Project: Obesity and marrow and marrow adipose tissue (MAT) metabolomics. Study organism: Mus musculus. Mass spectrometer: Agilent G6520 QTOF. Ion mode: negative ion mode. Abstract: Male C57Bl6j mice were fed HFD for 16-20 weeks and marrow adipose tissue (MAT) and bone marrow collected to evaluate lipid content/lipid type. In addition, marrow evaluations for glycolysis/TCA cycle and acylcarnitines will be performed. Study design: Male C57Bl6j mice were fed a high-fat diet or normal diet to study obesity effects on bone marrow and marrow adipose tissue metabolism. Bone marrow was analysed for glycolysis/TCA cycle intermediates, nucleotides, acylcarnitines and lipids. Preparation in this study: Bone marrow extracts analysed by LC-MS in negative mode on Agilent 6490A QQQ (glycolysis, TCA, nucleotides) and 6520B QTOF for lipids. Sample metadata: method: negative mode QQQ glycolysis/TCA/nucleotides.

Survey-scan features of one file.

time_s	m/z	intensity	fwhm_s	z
1233	517.286	4.1e2	11	-
1233	377.995	3.4e2	8	-
1234	59.014	7.6e2	8	-
1235	390.252	3.7e2	11	-
1236	444.242	8.1e2	20	-
1236	117.018	5.5e2	11	-
1236	335.904	4.4e2	6	-
1236	637.342	3.6e2	13	-
1236	134.892	3.6e2	11	-
1236	516.288	3.5e2	9	-
1237	448.028	9.6e2	10	-
1237	499.279	4.7e2	42	-
1237	531.313	3.4e2	14	-
1238	173.958	9.3e2	31	-
1238	444.911	8.5e2	6	-
1238	447.268	4.8e2	11	-
1238	371.870	3.5e2	7	-
1239	529.288	6.3e2	16	-
1239	418.228	6.3e2	33	-
1239	372.872	4.5e2	8	-
1240	530.324	7.9e2	11	-
1240	96.969	6.7e2	6	-
1240	479.064	6.5e2	8	-
1240	340.940	6.1e2	6	-
1240	506.298	4.1e2	13	-
1240	155.947	3.7e2	14	-
1240	527.279	3.4e2	7	-
1241	637.328	4.1e2	7	-
1242	257.930	5.2e2	10	-
1242	491.271	4.2e2	30	-
1242	671.332	4.1e2	13	-
1242	673.336	3.3e2	15	-
1243	199.806	7.0e2	23	-
1243	346.874	5.8e2	14	-
1243	294.893	5.5e2	9	-
1243	260.920	3.8e2	16	-
1244	276.933	3.9e2	7	-
1245	191.143	9.4e2	10	-
1245	802.035	7.9e2	4	-
1245	490.283	6.7e2	25	-
1247	515.287	8.0e2	26	-
1248	365.889	1.0e3	30	-
1248	173.956	9.9e2	13	-
1248	504.299	9.2e2	17	-
1248	339.033	4.4e2	13	-
1248	270.896	3.3e2	9	-
1249	820.117	8.7e2	7	-
1249	530.322	8.1e2	65	-
1249	473.271	7.0e2	34	-
1249	442.868	6.3e2	18	-
1249	309.101	5.1e2	10	-
1249	371.865	4.7e2	8	-
1249	475.841	4.1e2	10	-
1249	579.325	3.7e2	10	-
1249	176.046	3.6e2	5	-
1250	284.019	1.0e3	7	-
1250	195.810	9.0e2	31	-
1250	456.831	6.1e2	38	-
1250	327.019	6.0e2	21	-
1250	194.909	5.4e2	8	-
1250	430.835	5.4e2	37	-
1251	293.893	7.7e2	8	-
1251	314.905	6.5e2	58	-
1251	338.895	6.4e2	18	-
1251	279.235	5.9e2	12	-
1251	155.946	5.5e2	11	-
1251	546.318	4.7e2	5	-
1251	502.267	4.6e2	14	-
1251	435.285	3.1e2	6	-
1252	529.297	6.0e2	15	-
1252	375.184	4.9e2	9	-
1253	229.011	7.6e2	25	-
1254	517.283	5.3e2	17	-
1254	485.270	5.1e2	11	-
1254	293.998	4.2e2	4	-
1254	531.304	4.1e2	10	-
1256	332.140	2.9e2	6	-
1257	371.976	8.1e2	9	-
1257	513.300	7.8e2	9	-
1257	476.841	3.6e2	9	-
1258	534.809	7.7e2	29	-
1258	513.295	6.0e2	13	-
1258	532.314	4.7e2	28	-
1258	579.333	3.4e2	9	-
1259	209.934	7.2e2	39	-
1259	398.861	5.3e2	10	-
1259	546.313	5.2e2	7	-
1260	470.257	7.9e2	21	-
1260	164.835	6.9e2	37	-
1260	505.284	6.5e2	46	-
1260	529.291	6.3e2	24	-
1260	580.046	5.1e2	29	-
1260	464.263	4.9e2	7	-
1260	290.910	4.7e2	21	-
1260	272.886	3.4e2	8	-
1261	293.890	9.6e2	19	-
1261	257.927	7.8e2	22	-
1261	309.101	5.8e2	15	-
1261	446.238	5.7e2	55	-
1261	279.231	4.5e2	13	-
